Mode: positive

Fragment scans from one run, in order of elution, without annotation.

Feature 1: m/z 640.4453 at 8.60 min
0-10%: 183.147	185.130	247.831	285.163	347.218	389.246	398.348	432.120	548.368	636.940	637.449	637.925
10-100%: 638.479	640.441

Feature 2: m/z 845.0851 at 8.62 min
0-10%: 123.077	234.830	309.278	763.469
10-100%: 199.132	841.530	841.586	842.055	842.557	843.018	843.188	843.530	843.571	845.084

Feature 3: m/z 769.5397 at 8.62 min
0-10%: 295.262
10-100%: 87.043	133.085	137.135	213.148	309.280	311.297	765.589	766.004	766.502	766.994	767.502	768.010	769.541

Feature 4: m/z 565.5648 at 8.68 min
0-10%: 97.063	117.092	280.255	385.250
10-100%: 186.121	281.290	282.280	283.288	309.328	310.221	310.309	311.312	327.336	565.562

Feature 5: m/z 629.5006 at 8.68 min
0-10%: 175.130	185.137	214.162	227.122	233.168	319.752	411.213	599.403	626.402	626.509	627.393
10-100%: 89.061	627.474	629.495

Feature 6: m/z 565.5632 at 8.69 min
0-10%: 117.092	123.113	222.177	286.304	299.310	525.344	563.462
10-100%: 282.279	283.279	309.325	310.308	311.313	327.335	565.561

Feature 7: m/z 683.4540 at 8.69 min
10-100%: 177.115	283.260	293.242	309.273	311.294	679.953	680.455	680.517	680.922	680.954	681.434	681.491	681.951	683.449

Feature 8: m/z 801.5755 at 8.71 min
0-10%: 283.263	311.300	312.299	601.390	793.569	797.523	798.016	798.510	798.989	799.032	799.509	799.604
10-100%: 800.014	801.571

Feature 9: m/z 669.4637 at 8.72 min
0-10%: 108.086	189.130	339.228	543.376	629.728	631.433
10-100%: 81.072	477.211	666.463	666.952	667.133	667.427	667.465	669.464

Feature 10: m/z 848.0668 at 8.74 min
0-10%: 244.168	272.171	291.212	310.281	321.240	323.265	721.498	801.008	830.568	844.068
10-100%: 844.583	845.081	845.594	846.081

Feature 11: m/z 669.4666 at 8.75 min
0-10%: 121.098	149.101	217.109	243.178	309.277	666.873	666.951	666.994	667.132	667.438
10-100%: 666.457	667.482	667.930	669.467

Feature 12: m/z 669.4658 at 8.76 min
0-10%: 195.151	215.142	369.257	412.371	666.206	666.432	666.472	666.609	666.987	667.910
10-100%: 666.951	667.439	667.487	669.466

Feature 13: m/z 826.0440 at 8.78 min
10-100%: 133.086	307.257	309.280	323.243	744.517	746.500	747.004	807.048	822.049	822.540	823.583	824.036	824.531	826.042

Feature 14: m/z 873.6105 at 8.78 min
10-100%: 233.177	309.284	310.285	759.970	790.028	790.523	869.571	870.074	870.576	871.070	871.614	871.927	872.064	873.610

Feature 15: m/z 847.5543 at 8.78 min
10-100%: 95.086	117.090	307.266	309.279	311.292	496.848	843.550	843.609	844.061	844.176	844.561	845.076	845.593	847.555

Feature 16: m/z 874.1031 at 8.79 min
0-10%: 229.150	311.294	792.011	869.542	869.582
10-100%: 309.279	790.520	848.018	870.072	870.580	871.084	871.616	872.550	874.099

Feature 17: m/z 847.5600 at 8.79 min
0-10%: 117.088	307.264	843.542
10-100%: 175.134	233.183	309.279	760.027	766.513	844.029	844.562	845.066	845.540	845.586	847.554

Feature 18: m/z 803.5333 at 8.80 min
0-10%: 133.085	635.467	800.000
10-100%: 307.262	309.284	799.518	800.074	800.526	800.585	801.042	801.519	801.570	802.012	803.534

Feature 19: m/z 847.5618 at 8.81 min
10-100%: 117.092	157.120	175.134	283.267	307.265	309.279	760.014	843.542	844.040	845.070	845.557	845.594	846.060	847.568

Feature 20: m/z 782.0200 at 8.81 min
10-100%: 125.095	283.264	293.204	307.264	309.276	309.309	563.373	778.512	778.575	779.032	779.508	780.008	780.513	782.014

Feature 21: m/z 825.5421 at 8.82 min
0-10%: 166.128
10-100%: 233.168	307.271	309.281	638.733	746.492	821.594	822.050	822.559	823.527	823.570	823.630	824.034	825.543

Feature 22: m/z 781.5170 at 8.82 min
0-10%: 175.133	311.286	555.361	778.807	779.029
10-100%: 263.231	307.264	309.283	778.494	778.981	779.492	779.539	779.628	781.519

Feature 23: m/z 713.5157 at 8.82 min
0-10%: 143.105	153.100	167.126	283.265	311.290	400.264	427.240	711.494	711.536
10-100%: 309.272	709.977	710.460	710.989	713.519

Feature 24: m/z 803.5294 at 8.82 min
10-100%: 137.105	307.263	309.281	312.299	505.345	723.483	799.534	799.586	800.016	800.492	800.545	801.580	802.009	803.534

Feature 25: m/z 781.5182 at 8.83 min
0-10%: 233.169	275.220	337.224	777.519	777.567	778.025	778.524	778.574	779.041	780.009
10-100%: 307.262	309.277	779.505	781.519

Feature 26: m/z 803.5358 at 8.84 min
0-10%: 635.466	800.030
10-100%: 263.233	307.262	309.281	310.281	723.990	799.523	800.521	801.036	801.520	801.583	802.021	803.539

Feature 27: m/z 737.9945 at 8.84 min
10-100%: 239.091	262.253	291.213	299.063	307.257	309.277	429.083	503.105	724.572	734.990	735.476	735.980	736.490	737.988

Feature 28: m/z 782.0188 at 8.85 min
0-10%: 305.873	778.560	778.982
10-100%: 307.263	308.269	309.279	778.013	778.508	779.040	779.525	779.601	780.012	780.506	782.018

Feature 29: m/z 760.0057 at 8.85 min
10-100%: 137.105	283.264	307.268	309.285	310.282	312.293	675.448	756.488	756.989	757.528	757.757	757.989	758.499	760.008

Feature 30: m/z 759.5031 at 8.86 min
0-10%: 117.093	133.083	175.134	177.108	755.531	756.431	756.499
10-100%: 307.262	309.277	756.545	757.494	757.542	757.996	759.508

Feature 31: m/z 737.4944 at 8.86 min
0-10%: 417.274	735.054
10-100%: 262.258	283.261	299.062	307.262	309.278	311.290	344.974	429.091	503.098	735.489	735.981	737.492

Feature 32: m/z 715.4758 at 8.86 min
0-10%: 123.117	133.090	310.281	311.303	408.283	601.392	712.472
10-100%: 283.259	307.259	309.275	713.456	713.527	713.966	715.474

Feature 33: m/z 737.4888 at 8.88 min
0-10%: 133.087	137.112	262.255	289.255	302.689	734.010	735.000
10-100%: 299.065	307.267	309.279	359.035	735.511	735.984	737.490

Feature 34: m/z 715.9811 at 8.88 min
10-100%: 177.114	243.170	283.262	307.266	307.702	309.279	311.293	467.328	712.479	713.468	713.519	713.969	714.477	715.974

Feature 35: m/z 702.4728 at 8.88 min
10-100%: 115.074	189.109	263.234	307.265	309.275	310.278	665.015	698.989	699.484	699.977	700.449	700.485	700.947	702.467

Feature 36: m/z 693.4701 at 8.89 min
10-100%: 163.119	199.137	224.174	307.258	309.281	310.278	358.811	479.146	689.553	690.430	690.486	691.475	691.946	693.463

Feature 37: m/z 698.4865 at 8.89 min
10-100%: 81.069	147.115	185.134	307.265	309.279	373.255	505.328	589.858	694.968	695.556	695.952	696.543	696.955	698.483

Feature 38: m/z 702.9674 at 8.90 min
10-100%: 108.086	177.095	307.262	309.281	310.277	698.986	699.498	699.988	700.160	700.425	700.476	700.747	700.965	702.973

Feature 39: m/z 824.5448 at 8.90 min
10-100%: 283.269	307.261	309.281	737.492	738.496	744.992	813.990	820.522	821.553	821.610	822.039	822.543	822.612	824.536

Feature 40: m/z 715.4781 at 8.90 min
0-10%: 133.085	233.180	283.264	308.258	311.290	712.574	712.984	713.526	713.568
10-100%: 307.263	309.276	713.467	713.970	715.480

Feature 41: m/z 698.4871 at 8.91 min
0-10%: 307.227	422.276	694.987
10-100%: 307.265	308.263	309.281	694.480	695.487	695.976	696.116	696.457	696.506	696.949	698.487

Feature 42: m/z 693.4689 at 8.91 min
0-10%: 132.994	222.108	309.276	313.046	434.258	441.383	485.309	559.364	653.416	690.478
10-100%: 283.257	691.468	691.963	693.465

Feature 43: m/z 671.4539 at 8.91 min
0-10%: 496.323
10-100%: 95.087	117.092	175.132	307.259	309.278	425.379	668.445	668.722	669.450	669.482	669.549	669.946	671.454

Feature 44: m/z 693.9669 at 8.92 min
0-10%: 134.093	310.286	311.277	325.270	691.358
10-100%: 307.261	309.284	367.357	690.516	690.951	691.484	691.957	692.456	693.968

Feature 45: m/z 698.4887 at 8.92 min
0-10%: 117.087	133.085	217.102	373.260	694.972	696.005
10-100%: 214.154	307.265	310.281	323.257	329.228	695.494	696.466	698.482

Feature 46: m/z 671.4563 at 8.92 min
10-100%: 115.077	118.068	189.109	265.223	283.265	305.239	307.262	309.259	311.291	389.224	640.863	669.432	669.515	671.459

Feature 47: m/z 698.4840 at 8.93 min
0-10%: 117.090	308.269	323.091	694.437	694.990	695.467	696.685
10-100%: 307.266	309.278	695.503	695.989	696.518	696.967	698.488

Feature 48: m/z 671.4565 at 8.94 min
0-10%: 171.132	646.073	667.511
10-100%: 99.081	117.092	133.085	283.262	307.268	309.281	668.464	668.950	669.434	669.491	671.458

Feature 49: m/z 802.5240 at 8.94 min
10-100%: 99.079	233.173	273.191	307.265	309.279	310.281	715.497	716.481	784.536	798.520	799.544	800.021	800.521	802.518

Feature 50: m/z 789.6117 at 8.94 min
0-10%: 157.122	279.232	323.257	408.263	461.309	729.000	785.482	786.515	788.055
10-100%: 309.275	787.523	787.575	788.003	789.607

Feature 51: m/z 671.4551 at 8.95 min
0-10%: 99.083	177.114	263.236	283.263	390.344	668.513	668.566	669.481	669.556	669.943
10-100%: 307.261	309.281	669.439	671.458

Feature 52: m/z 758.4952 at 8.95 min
10-100%: 147.118	245.224	247.090	307.265	309.273	310.280	671.442	720.517	721.217	755.499	755.542	755.989	756.505	758.497

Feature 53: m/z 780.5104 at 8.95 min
0-10%: 778.440
10-100%: 135.115	309.278	310.287	311.298	351.723	698.483	776.539	776.998	777.169	777.534	778.037	778.522	780.516

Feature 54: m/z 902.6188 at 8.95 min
0-10%: 265.160	309.283	512.320	553.366	901.054
10-100%: 824.543	825.033	898.638	899.091	899.553	899.633	900.559	900.660	902.617

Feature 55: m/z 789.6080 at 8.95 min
0-10%: 273.186
10-100%: 108.086	175.138	215.144	309.286	728.486	785.525	785.582	786.505	786.565	787.504	787.576	787.983	789.602

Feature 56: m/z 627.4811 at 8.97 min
0-10%: 138.104	190.915	624.494	625.525
10-100%: 159.118	245.223	311.289	623.969	624.036	624.442	625.030	625.434	625.946	627.483

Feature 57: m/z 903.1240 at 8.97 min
10-100%: 309.284	532.029	815.547	824.030	899.574	899.608	899.680	899.945	900.091	900.578	900.639	901.092	901.598	903.133

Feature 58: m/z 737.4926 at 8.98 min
0-10%: 89.059	323.257	601.019	619.413	651.734	652.015	722.265	735.492	735.521	735.992
10-100%: 307.269	309.277	735.000	737.493

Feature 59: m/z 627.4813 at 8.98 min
0-10%: 190.901	287.150	309.273	393.970	558.005	624.901	625.084
10-100%: 312.998	624.036	625.035	625.417	625.462	625.920	627.478

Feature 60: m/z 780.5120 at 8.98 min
10-100%: 117.091	133.084	175.135	233.171	307.254	309.277	323.257	367.220	693.456	777.539	777.577	778.024	778.525	780.517

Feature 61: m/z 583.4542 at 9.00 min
0-10%: 81.019	177.119	217.090	251.163	253.230	269.019	307.219	309.300	310.327	336.010	562.536
10-100%: 580.375	581.424	583.462

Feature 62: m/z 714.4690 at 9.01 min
0-10%: 163.147	307.260	311.285	575.353	665.766	671.599	712.538
10-100%: 309.277	323.255	324.263	711.480	711.544	712.493	714.469

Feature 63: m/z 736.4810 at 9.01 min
0-10%: 89.060	109.103	133.085	233.177	283.266	310.283	323.261	567.406
10-100%: 309.280	732.981	733.492	733.534	734.027	736.486

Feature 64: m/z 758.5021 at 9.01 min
10-100%: 81.070	89.061	137.098	307.266	309.278	411.368	503.294	671.451	755.011	755.494	755.606	756.009	756.508	758.501

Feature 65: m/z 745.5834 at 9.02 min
0-10%: 117.090	157.102	177.115	257.102	279.197	309.280	715.984	741.511	742.481	743.012
10-100%: 743.481	743.558	743.999	745.579

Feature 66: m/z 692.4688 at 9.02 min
10-100%: 133.097	177.110	181.153	199.132	254.173	283.265	309.275	310.279	323.257	689.216	689.487	689.538	690.437	690.507

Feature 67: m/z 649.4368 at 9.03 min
10-100%: 175.127	283.259	302.802	307.271	309.277	329.229	411.358	464.653	646.480	646.970	647.456	647.534	647.696	649.443

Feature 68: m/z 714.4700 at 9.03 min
0-10%: 175.131	215.142	279.229	323.254	435.290	711.605
10-100%: 108.087	307.266	309.276	711.469	711.539	711.993	712.494	714.470

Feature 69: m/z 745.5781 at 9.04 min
0-10%: 309.290	350.207	437.222	508.039	537.306	741.508	742.539	742.999	743.513	744.011
10-100%: 742.461	743.465	743.563	745.579

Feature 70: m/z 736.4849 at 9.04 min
0-10%: 133.091	177.107	283.252	311.304	448.292	715.512	733.500	734.010	734.158	734.490	734.799
10-100%: 309.274	733.000	736.486

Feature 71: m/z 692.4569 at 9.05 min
0-10%: 199.139	245.205	309.239	673.475
10-100%: 190.901	307.261	309.274	323.255	688.977	689.510	689.980	690.466	690.507	692.455

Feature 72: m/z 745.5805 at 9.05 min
0-10%: 160.099	243.175	305.104	431.201	513.008	574.430	741.576	742.488	742.559	743.464
10-100%: 309.279	743.556	743.989	745.579

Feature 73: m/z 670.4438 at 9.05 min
10-100%: 113.060	215.128	235.892	309.277	433.254	656.434	661.024	666.943	667.204	667.440	667.531	668.486	668.531	670.446

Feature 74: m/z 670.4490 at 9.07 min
10-100%: 133.084	175.133	176.158	189.154	215.141	261.013	309.280	389.226	666.711	666.972	667.968	668.128	668.459	670.441

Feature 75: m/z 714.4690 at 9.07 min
0-10%: 185.133	214.158	217.130	243.165	282.184	292.187	484.282	503.327	658.954	711.497	712.008
10-100%: 307.260	309.272	714.471

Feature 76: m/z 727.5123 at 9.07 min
10-100%: 108.086	206.162	279.243	297.193	309.285	723.483	723.545	723.984	724.480	724.982	725.414	725.494	725.554	725.950

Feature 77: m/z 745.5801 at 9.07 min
0-10%: 191.130	251.119	255.115	293.222	305.155	309.278	337.227	454.283	743.805	743.974
10-100%: 742.483	743.578	744.021	745.580

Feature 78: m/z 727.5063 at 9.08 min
0-10%: 195.800	283.257	647.475	723.978
10-100%: 309.283	311.288	723.576	724.154	724.504	725.482	725.538	725.830	725.965	727.507

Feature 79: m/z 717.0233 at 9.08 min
0-10%: 311.296	330.232	416.271	687.462
10-100%: 115.109	173.154	214.158	272.197	309.276	713.544	713.963	714.469	714.974	715.475

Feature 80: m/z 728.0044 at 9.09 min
0-10%: 239.113	283.251	328.182	545.386	685.402	725.494	725.622
10-100%: 264.257	724.495	725.021	725.549	726.435	726.494	728.005

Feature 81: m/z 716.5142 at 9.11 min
10-100%: 81.031	117.090	173.151	174.156	175.126	185.126	214.151	272.197	291.220	301.215	309.286	714.007	714.472	714.967

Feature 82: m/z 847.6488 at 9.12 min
0-10%: 133.092	311.293	529.358	679.529	735.466	759.511	843.601
10-100%: 175.131	844.058	844.553	845.055	845.555	845.637	847.646

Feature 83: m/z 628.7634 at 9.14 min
0-10%: 99.083	131.093	231.107	247.832	315.187	317.217	333.107	347.043	529.311
10-100%: 77.064	186.130	626.427	626.916	628.758

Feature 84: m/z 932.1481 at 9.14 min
0-10%: 868.741	929.142	930.188
10-100%: 714.981	844.560	847.555	848.564	875.582	927.598	928.643	929.638	930.606	930.645	932.139

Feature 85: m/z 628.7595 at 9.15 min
0-10%: 87.043	133.101	183.027	217.109	231.209	233.166	273.188	372.263	605.397	625.913	627.188
10-100%: 626.422	626.897	628.764

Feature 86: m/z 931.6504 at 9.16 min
10-100%: 175.132	323.263	331.243	847.558	849.068	893.335	927.583	928.111	928.569	928.618	929.163	929.617	929.662	930.096

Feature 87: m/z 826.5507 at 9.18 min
10-100%: 157.099	228.143	233.179	285.264	285.291	403.131	620.880	822.537	823.049	823.573	824.053	824.512	824.571	826.551

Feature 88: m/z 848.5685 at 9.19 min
10-100%: 79.053	245.139	307.266	309.277	537.283	766.476	767.504	791.561	845.057	845.135	845.564	846.088	846.579	848.562

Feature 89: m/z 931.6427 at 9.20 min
0-10%: 81.031	313.008	700.467
10-100%: 175.134	283.260	848.069	848.556	927.604	928.153	929.142	929.578	929.666	929.708	931.641

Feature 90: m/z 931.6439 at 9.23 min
10-100%: 215.122	309.274	885.305	920.519	927.625	928.081	928.510	928.625	928.682	929.644	929.695	929.907	929.986	931.637

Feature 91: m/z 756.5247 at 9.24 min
10-100%: 101.095	171.096	233.174	321.238	583.891	720.030	748.573	753.507	753.593	753.849	754.038	754.488	755.001	756.522
